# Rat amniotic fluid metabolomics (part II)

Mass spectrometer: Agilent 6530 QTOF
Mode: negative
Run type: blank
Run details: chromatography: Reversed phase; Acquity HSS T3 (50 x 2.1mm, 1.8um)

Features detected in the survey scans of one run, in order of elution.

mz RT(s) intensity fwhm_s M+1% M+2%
207.931 23 1.8e3 12 - -
294.886 28 5.1e3 4 - -
148.949 28 4.6e3 4 - -
408.869 28 6.0e3 3 - -
280.905 28 4.2e3 3 - -
538.837 28 3.2e3 2 - -
410.866 28 2.3e3 3 - -
279.910 28 2.0e3 3 - -
225.897 28 1.5e3 3 - -
564.831 29 8.8e3 3 - -
678.810 29 7.6e3 3 29 28
392.893 29 7.3e3 3 29 -
522.852 29 5.6e3 2 27 44
808.771 29 5.0e3 3 - -
130.966 29 4.3e3 5 - -
178.950 29 2.8e3 4 - -
308.908 29 2.8e3 3 - -
552.841 29 2.7e3 3 - -
694.792 29 2.6e3 3 - -
150.947 29 1.6e3 4 - -
800.787 29 1.6e3 2 - -
722.814 29 1.5e3 2 - -
666.827 29 1.5e3 2 - -
727.806 29 1.4e3 3 - -
662.833 29 9.4e3 4 45 42
792.792 29 8.9e3 3 47 44
776.814 29 8.0e3 3 76 71
506.876 29 5.2e3 2 34 -
634.842 29 4.4e3 3 43 93
422.888 29 4.0e3 3 - -
906.772 29 3.8e3 2 83 73
892.791 29 3.6e3 2 - -
504.883 29 3.5e3 3 - -
891.792 29 3.1e3 2 - -
890.791 29 3.1e3 2 - -
322.942 29 3.0e3 3 - -
376.915 29 3.0e3 3 38 -
922.753 29 2.7e3 2 - -
842.790 29 2.1e3 2 - -
786.794 29 1.8e3 2 - -
